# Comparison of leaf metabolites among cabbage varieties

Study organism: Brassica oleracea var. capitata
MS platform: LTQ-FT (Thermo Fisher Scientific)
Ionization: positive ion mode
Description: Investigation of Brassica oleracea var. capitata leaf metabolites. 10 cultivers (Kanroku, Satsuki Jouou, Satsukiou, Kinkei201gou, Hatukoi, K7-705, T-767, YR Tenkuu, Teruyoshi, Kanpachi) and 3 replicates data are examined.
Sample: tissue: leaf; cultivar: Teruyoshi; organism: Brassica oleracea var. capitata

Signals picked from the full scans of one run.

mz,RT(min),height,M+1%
818.913,7.65,1.3e4,-
195.087,7.65,1.0e4,-
810.453,7.68,6.3e3,-
810.397,7.71,4.0e4,-
308.000,7.71,1.3e4,-
540.946,7.74,2.5e4,-
324.206,7.74,1.0e4,-
1119.644,7.74,9.8e3,-
235.183,7.77,2.2e4,-
380.022,7.77,1.6e4,-
539.623,7.77,1.5e4,-
308.091,7.77,1.1e4,-
198.097,7.77,7.8e3,-
242.087,7.77,6.5e3,-
1147.757,7.80,9.6e3,-
811.901,7.80,5.2e3,-
223.538,7.83,8.0e3,-
210.061,7.90,2.0e4,-
1146.752,7.90,8.3e3,-
249.206,7.94,2.6e4,-
159.112,7.94,9.2e3,-
207.159,7.94,8.7e3,-
426.009,7.94,7.6e3,-
540.612,7.97,3.6e4,-
380.037,7.97,8.4e3,-
397.056,7.97,7.6e3,-
195.087,8.00,1.2e4,-
223.535,8.00,8.2e3,-
198.185,8.00,6.6e3,-
351.013,8.03,1.0e4,-
215.850,8.03,8.2e3,-
1101.734,8.03,5.4e3,-
1119.806,8.06,4.8e3,-
409.019,8.10,2.5e4,-
437.972,8.10,1.9e4,-
224.185,8.10,1.2e4,-
380.041,8.10,6.4e3,-
360.150,8.13,1.8e4,-
391.284,8.13,1.3e4,-
230.990,8.13,1.1e4,-
539.611,8.13,9.2e3,-
249.206,8.16,2.4e4,-
539.623,8.16,1.1e4,-
198.185,8.16,1.0e4,-
309.997,8.16,9.4e3,-
438.980,8.19,1.9e4,-
402.087,8.19,1.6e4,-
1495.785,8.19,1.1e4,-
329.006,8.19,8.6e3,-
379.967,8.22,1.1e4,-
391.284,8.22,1.0e4,-
210.062,8.22,8.1e3,-
159.113,8.25,1.7e4,-
437.972,8.28,3.4e4,-
230.990,8.28,2.0e4,-
402.087,8.33,1.8e4,-
381.035,8.33,1.4e4,-
210.058,8.33,1.3e4,-
427.016,8.33,8.2e3,-
409.008,8.36,6.7e3,-
906.428,8.39,1.5e4,89
308.091,8.39,1.5e4,-
540.938,8.39,6.5e3,-
409.019,8.42,3.9e4,-
310.113,8.42,1.2e4,-
308.000,8.42,1.1e4,-
380.040,8.42,6.9e3,-
159.113,8.45,2.0e4,-
641.270,8.48,1.1e4,-
198.185,8.48,1.1e4,-
610.303,8.48,6.3e3,-
551.852,8.51,1.7e4,-
329.006,8.51,1.3e4,-
308.090,8.56,1.9e4,-
1495.789,8.56,1.1e4,-
230.990,8.59,1.2e4,-
324.207,8.59,1.1e4,-
210.062,8.59,7.0e3,-
207.159,8.59,5.4e3,-
619.043,8.62,7.5e3,-
159.113,8.65,2.0e4,-
309.997,8.65,1.1e4,-
1118.646,8.65,9.5e3,-
224.185,8.68,1.3e4,-
618.036,8.68,5.4e3,-
236.184,8.71,3.0e4,-
359.749,8.71,1.2e4,-
269.814,8.71,9.3e3,-
308.091,8.74,2.2e4,-
1102.622,8.78,8.0e3,-
269.810,8.81,9.0e3,-
223.534,8.84,6.8e3,-
469.353,8.87,1.8e4,-
235.183,8.87,1.7e4,-
195.087,8.87,1.2e4,-
329.006,8.87,8.8e3,-
1119.647,8.94,7.1e3,-
811.401,8.96,2.0e4,-
391.283,8.96,1.1e4,-
171.113,8.96,7.5e3,-
540.592,8.96,6.6e3,-
470.356,9.01,1.0e4,-
282.279,9.01,6.6e3,-
609.234,9.01,5.4e3,-
324.207,9.04,9.0e3,-
215.851,9.04,7.4e3,-
409.019,9.07,1.1e4,-
437.972,9.07,8.4e3,-
810.953,9.07,5.3e3,-
224.185,9.10,1.1e4,-
811.918,9.14,2.3e4,-
811.899,9.17,9.4e3,-
1101.735,9.17,7.1e3,-
811.439,9.20,7.0e3,-
380.036,9.24,8.1e3,-
143.118,9.24,5.1e3,-
249.206,9.27,2.0e4,-
611.214,9.27,7.1e3,-
810.452,9.27,4.2e3,99
612.207,9.30,2.0e4,-
266.228,9.30,9.1e3,-
171.076,9.33,1.4e4,-
906.928,9.33,8.0e3,-
224.185,9.37,9.2e3,-
223.532,9.37,9.1e3,-
1121.732,9.37,7.9e3,-
259.092,9.37,7.9e3,-
215.848,9.37,7.8e3,-
811.877,9.37,5.8e3,-
269.813,9.40,8.3e3,-
382.029,9.43,1.1e4,-
359.751,9.43,9.3e3,-
1104.702,9.43,5.1e3,-
195.087,9.48,1.1e4,-
268.061,9.48,5.2e3,-
811.903,9.48,4.6e3,-
236.184,9.51,3.1e4,-
171.076,9.51,1.7e4,-
1139.650,9.51,7.0e3,-
1101.768,9.51,4.2e3,-
810.452,9.54,6.4e3,-
381.035,9.57,1.7e4,-
266.232,9.60,3.8e4,-
818.412,9.60,1.4e4,-
391.283,9.60,9.4e3,-
539.626,9.63,1.1e4,-
613.211,9.63,6.7e3,-
607.264,9.63,4.7e3,-
207.159,9.66,6.7e3,-
469.353,9.71,2.8e4,45
812.417,9.71,8.1e3,-
610.211,9.74,1.3e4,-
540.946,9.77,2.3e4,-
469.338,9.77,4.8e3,-
266.232,9.80,3.0e4,-
810.955,9.80,5.4e3,-
249.206,9.83,2.0e4,-
609.234,9.83,6.5e3,-
324.207,9.89,1.1e4,-
541.281,9.89,7.8e3,-
811.901,9.89,5.2e3,-
610.305,9.89,5.1e3,-
1146.751,9.94,1.6e4,56
470.356,9.97,1.4e4,-
224.185,9.97,9.7e3,-
236.184,10.00,2.7e4,-
834.908,10.00,5.7e3,-
223.531,10.03,1.1e4,-
810.452,10.03,7.1e3,-
551.351,10.05,2.0e4,-
818.913,10.05,1.2e4,-
551.332,10.05,4.4e3,-
171.076,10.08,2.1e4,-
259.092,10.08,8.1e3,-
811.902,10.08,7.9e3,-
266.232,10.11,2.5e4,-
1123.677,10.11,1.2e4,107
391.284,10.11,1.1e4,-
610.305,10.11,5.8e3,-
402.085,10.19,3.1e4,-
811.439,10.19,6.2e3,-
322.076,10.22,2.2e4,-
234.060,10.22,2.1e4,-
195.087,10.22,1.2e4,-
380.041,10.22,5.1e3,-
611.264,10.22,4.0e3,-
210.059,10.25,3.7e4,-
619.056,10.25,1.6e4,-
230.990,10.25,1.5e4,-
324.207,10.25,9.2e3,-
438.968,10.25,6.6e3,-
210.058,10.27,3.3e4,-
198.185,10.27,1.1e4,-
629.999,10.27,8.8e3,-
234.061,10.30,2.4e4,-
601.046,10.30,2.3e4,-
631.007,10.30,2.0e4,-
906.428,10.30,1.9e4,103
409.008,10.30,1.5e4,-
329.006,10.33,1.4e4,-
1495.775,10.33,1.2e4,-
541.280,10.33,1.2e4,-
641.270,10.33,8.6e3,-
647.025,10.33,7.2e3,-
382.029,10.35,1.8e4,-
376.046,10.35,1.2e4,-
379.038,10.40,3.5e4,-
281.008,10.40,7.8e3,-
379.029,10.40,6.6e3,-
294.263,10.40,6.1e3,-
391.284,10.46,1.2e4,-
819.414,10.46,6.5e3,-
540.612,10.49,3.3e4,-
195.087,10.52,9.8e3,-
609.234,10.52,4.6e3,-
380.041,10.60,4.5e3,-
378.018,10.63,3.9e3,-
195.088,10.66,9.4e3,-
381.025,10.66,4.6e3,-
469.353,10.70,2.8e4,-
210.062,10.70,1.6e4,-
391.273,10.70,4.3e3,-
171.075,10.73,2.2e4,-
381.035,10.73,1.5e4,-
540.604,10.73,7.9e3,-
541.280,10.73,6.5e3,-
379.038,10.76,4.2e4,-
249.206,10.76,1.8e4,-
224.185,10.76,1.2e4,-
539.622,10.76,1.1e4,-
332.127,10.76,7.3e3,-
811.877,10.76,5.3e3,-
224.011,10.76,3.4e3,-
324.207,10.81,1.4e4,-
1124.680,10.81,1.2e4,-
332.131,10.81,1.2e4,-
172.133,10.81,4.2e3,-
259.088,10.84,1.8e4,-
171.077,10.84,1.4e4,-
1495.788,10.84,1.0e4,-
223.527,10.84,8.6e3,-
810.953,10.84,6.0e3,-
236.184,10.87,3.5e4,-
259.091,10.87,2.6e4,-
195.087,10.87,1.3e4,-
813.218,10.87,8.9e3,-
611.262,10.87,5.7e3,-
259.096,10.87,4.8e3,-
391.284,10.93,1.3e4,-
610.295,10.96,8.9e3,-
143.118,10.96,6.9e3,-
294.263,10.96,6.8e3,-
381.035,10.99,1.6e4,-
380.037,10.99,9.0e3,-
811.439,11.07,4.0e3,-
236.184,11.11,3.0e4,-
609.302,11.11,1.6e4,-
266.232,11.14,3.4e4,-
469.339,11.14,6.2e3,-
359.750,11.17,8.8e3,-
613.158,11.20,3.1e4,-
551.852,11.20,1.3e4,-
195.087,11.20,9.8e3,-
224.185,11.20,9.7e3,-
274.006,11.20,8.7e3,-
307.081,11.23,2.0e4,-
307.077,11.23,1.1e4,-
834.908,11.23,7.8e3,-
1139.651,11.23,7.7e3,-
268.061,11.28,1.1e4,-
811.918,11.35,2.4e4,-
811.400,11.35,1.8e4,-
308.269,11.35,6.2e3,-
469.353,11.41,3.5e4,-
359.745,11.41,9.0e3,-
182.081,11.44,9.9e3,-
269.813,11.44,8.1e3,-
207.159,11.44,6.9e3,-
1147.755,11.52,1.2e4,-
324.206,11.52,9.8e3,-
380.037,11.52,9.1e3,-
610.305,11.52,5.9e3,-
182.081,11.55,1.0e4,-
359.754,11.55,9.6e3,-
223.107,11.55,8.1e3,-
380.041,11.55,6.9e3,-
266.232,11.59,3.0e4,-
551.351,11.59,1.6e4,69
381.035,11.59,1.5e4,-
268.061,11.59,1.1e4,-
195.087,11.62,1.3e4,-
810.453,11.62,7.6e3,-
224.185,11.65,1.1e4,-
224.011,11.68,7.1e3,-
182.081,11.73,1.7e4,-
381.035,11.73,1.1e4,-
223.107,11.76,1.4e4,-
174.132,11.76,1.1e4,-
469.361,11.76,5.8e3,-
1232.787,11.80,1.9e4,-
198.185,11.80,1.0e4,-
1119.644,11.83,1.0e4,-
308.269,11.83,7.9e3,-
182.081,11.86,1.5e4,-
223.530,11.86,8.4e3,-
309.997,11.89,1.1e4,-
236.184,11.93,3.1e4,-
540.612,11.93,3.1e4,-
818.412,11.93,1.7e4,-
612.207,11.98,2.9e4,-
610.211,11.98,2.1e4,-
297.039,12.01,3.2e4,-
1101.620,12.01,1.1e4,-
379.038,12.04,4.1e4,-
263.142,12.04,3.8e4,-
380.028,12.04,3.0e4,-
319.149,12.04,2.0e4,-
223.528,12.04,1.8e4,-
223.527,12.04,1.6e4,-
382.028,12.04,1.5e4,-
132.101,12.07,1.7e4,-
380.300,12.10,4.0e4,-
235.183,12.10,1.1e4,-
381.035,12.12,2.7e4,-
303.228,12.12,2.2e4,-
263.137,12.15,2.1e4,-
223.106,12.23,4.2e4,-
249.205,12.26,1.5e4,-
349.009,12.26,1.3e4,-
1146.751,12.29,1.7e4,-
1124.679,12.29,1.5e4,-
296.033,12.29,1.0e4,-
1147.756,12.31,1.9e4,-
195.087,12.31,1.2e4,-
1118.645,12.38,8.2e3,-
379.038,12.43,4.2e4,-
540.611,12.43,3.4e4,-
380.300,12.49,3.2e4,-
1101.617,12.49,1.2e4,-
1495.779,12.52,2.6e4,-
610.260,12.52,2.5e4,-
223.524,12.52,2.2e4,-
610.274,12.58,2.3e4,-
811.879,12.66,7.6e3,-
206.102,12.73,1.4e4,-
1140.654,12.73,7.6e3,-
324.207,12.76,1.2e4,-
1146.752,12.79,3.0e4,51
253.126,12.79,3.0e4,-
253.124,12.79,2.1e4,-
249.206,12.79,1.7e4,-
268.061,12.79,9.8e3,-
609.234,12.79,5.5e3,-
470.356,12.82,2.0e4,-
811.905,12.85,1.6e4,-
391.084,12.90,1.6e4,-
469.348,12.93,9.3e3,-
810.451,12.93,5.8e3,-
540.926,12.93,4.2e3,-
268.061,12.96,1.5e4,-
195.087,12.96,1.0e4,-
198.185,13.00,1.2e4,-
798.271,13.00,8.3e3,-
261.144,13.06,8.7e3,-
224.011,13.06,7.3e3,-
215.850,13.06,6.9e3,-
249.206,13.11,2.0e4,-
274.006,13.11,1.4e4,-
294.100,13.11,1.2e4,-
294.263,13.11,9.3e3,-
223.525,13.15,7.7e3,-
1148.758,13.15,6.8e3,-
381.035,13.18,1.4e4,-
268.061,13.18,1.3e4,-
308.269,13.18,8.6e3,-
539.628,13.18,8.3e3,-
359.750,13.25,1.1e4,-
810.452,13.28,4.9e3,-
294.254,13.28,4.5e3,-
609.235,13.33,6.1e3,-
796.271,13.36,1.0e4,-
1118.764,13.36,5.4e3,-
382.029,13.40,1.2e4,-
1101.735,13.40,6.7e3,-
607.264,13.40,5.8e3,-
611.262,13.40,5.4e3,-
391.284,13.43,1.3e4,-
508.147,13.43,1.0e4,-
308.269,13.43,9.3e3,-
612.288,13.43,6.6e3,-
308.000,13.46,9.9e3,-
224.185,13.49,1.2e4,-
812.417,13.49,1.0e4,-
834.407,13.49,5.8e3,144
382.029,13.52,1.1e4,-
224.011,13.52,1.1e4,-
1119.655,13.52,1.1e4,-
508.148,13.57,2.3e4,-
1125.684,13.57,9.1e3,-
1118.656,13.57,8.0e3,-
